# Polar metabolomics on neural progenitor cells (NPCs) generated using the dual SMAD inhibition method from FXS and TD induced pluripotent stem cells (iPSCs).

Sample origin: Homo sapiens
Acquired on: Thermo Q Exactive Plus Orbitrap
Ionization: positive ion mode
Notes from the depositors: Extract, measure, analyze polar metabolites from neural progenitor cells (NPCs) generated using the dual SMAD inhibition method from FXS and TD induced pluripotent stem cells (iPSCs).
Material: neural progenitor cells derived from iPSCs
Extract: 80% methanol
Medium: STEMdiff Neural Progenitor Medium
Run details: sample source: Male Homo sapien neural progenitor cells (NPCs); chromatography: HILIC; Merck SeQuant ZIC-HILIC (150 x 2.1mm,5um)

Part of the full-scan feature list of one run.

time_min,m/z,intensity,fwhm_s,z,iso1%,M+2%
10.01,823.760,7.3e4,14,-,-,-
10.01,120.056,5.8e4,19,-,-,-
10.01,193.108,5.0e4,13,-,-,-
10.03,618.448,1.8e5,10,-,-,-
10.03,366.096,1.2e5,10,-,-,-
10.03,544.457,6.2e4,40,-,-,-
10.03,85.040,4.6e4,10,-,-,-
10.06,144.048,4.6e5,29,-,-,-
10.06,618.198,3.6e5,17,-,-,-
10.06,319.113,2.4e5,10,-,-,-
10.06,364.171,2.4e5,9,-,-,-
10.06,705.939,2.2e5,20,-,-,-
10.06,364.065,1.8e5,11,-,-,-
10.06,705.795,9.6e4,10,-,-,-
10.06,313.112,7.3e4,7,-,-,-
10.06,267.159,6.5e4,96,-,-,-
10.06,285.200,5.4e4,11,-,-,-
10.06,176.093,5.0e4,69,-,-,-
10.08,617.823,3.3e5,16,2,63,-
10.08,706.082,2.7e5,10,-,-,-
10.08,617.697,1.7e5,21,-,-,-
10.08,538.084,1.4e5,9,-,-,-
10.08,309.165,7.1e4,11,-,-,-
10.08,161.082,4.6e4,19,-,-,-
10.08,210.149,4.0e4,7,-,-,-
10.11,205.155,5.3e5,16,1,11,-
10.11,617.948,5.2e5,16,-,-,-
10.11,618.073,4.3e5,17,-,-,-
10.11,706.225,2.6e5,19,-,-,-
10.11,134.045,2.2e5,11,-,-,-
10.11,177.051,1.9e5,10,-,-,-
10.11,303.047,1.5e5,27,-,-,-
10.11,123.075,1.0e5,43,-,-,-
10.11,436.866,1.0e5,13,-,-,-
10.11,358.876,8.5e4,13,-,-,-
10.11,205.118,7.3e4,6,-,-,-
10.11,456.840,6.2e4,24,-,-,-
10.11,316.894,6.2e4,10,-,-,-
10.11,259.957,5.3e4,10,-,-,-
10.11,316.961,4.5e4,37,-,-,-
10.13,306.094,2.2e5,7,-,-,-
10.13,706.511,1.4e5,14,-,-,-
10.13,680.782,1.3e5,11,-,-,-
10.13,139.098,1.1e5,42,-,-,-
10.13,199.033,8.7e4,7,-,-,-
10.13,681.498,8.3e4,9,-,-,-
10.13,168.077,6.4e4,126,-,-,-
10.13,706.655,5.4e4,13,-,-,-
10.13,181.122,4.7e4,14,-,-,-
10.13,251.070,4.6e4,11,-,-,-
10.13,458.848,4.1e4,6,-,-,-
10.13,112.112,3.8e4,9,-,-,-
10.15,596.187,1.1e5,17,-,-,-
10.15,109.029,8.3e4,11,-,-,-
10.15,333.058,6.8e4,16,-,-,-
10.15,794.412,5.5e4,11,-,-,-
10.15,215.154,5.5e4,14,-,-,-
10.15,226.123,5.1e4,20,-,-,-
10.15,157.170,4.8e4,14,-,-,-
10.15,152.107,3.7e4,16,-,-,-
10.18,127.039,3.7e5,11,-,-,-
10.18,225.016,3.0e5,11,-,-,-
10.18,261.037,2.4e5,11,-,-,-
10.18,243.026,2.4e5,10,-,-,-
10.18,98.985,2.2e5,11,-,-,-
10.18,681.354,1.1e5,13,-,-,-
10.18,305.001,8.5e4,7,-,-,-
10.18,140.011,5.9e4,9,-,-,-
10.18,105.070,4.4e4,33,-,-,-
10.18,197.154,3.5e4,11,-,-,-
10.20,744.083,1.7e5,9,-,-,-
10.20,207.005,1.7e5,11,-,-,-
10.20,427.095,1.5e5,11,-,-,-
10.20,681.211,1.5e5,19,-,-,-
10.20,681.069,1.4e5,24,-,-,-
10.20,278.063,1.3e5,11,-,-,-
10.20,375.115,7.8e4,10,-,-,-
10.20,414.162,4.9e4,7,-,-,-
10.20,140.071,4.6e4,14,-,-,-
10.20,141.077,4.2e4,14,-,-,-
10.23,680.925,1.3e5,20,-,-,-
10.23,243.074,6.3e4,17,-,-,-
10.23,135.067,5.7e4,21,-,-,-
10.23,148.066,5.0e4,7,-,-,-
10.23,150.091,4.8e4,44,-,-,-
10.23,179.049,4.7e4,19,-,-,-
10.23,124.112,4.7e4,16,-,-,-
10.25,392.166,1.1e5,11,-,-,-
10.25,88.040,1.1e5,10,-,-,-
10.25,404.203,1.0e5,13,-,-,-
10.25,523.021,9.3e4,10,-,-,-
10.25,136.039,7.6e4,9,-,-,-
10.25,475.204,6.9e4,7,-,-,-
10.25,82.066,5.6e4,40,-,-,-
10.27,102.055,4.1e5,11,-,-,-
10.27,277.103,4.1e5,10,-,-,-
10.27,158.045,3.5e5,11,-,-,-
10.27,263.087,2.9e5,13,-,-,-
10.27,269.077,2.7e5,10,-,-,-
10.27,241.082,2.5e5,9,-,-,-
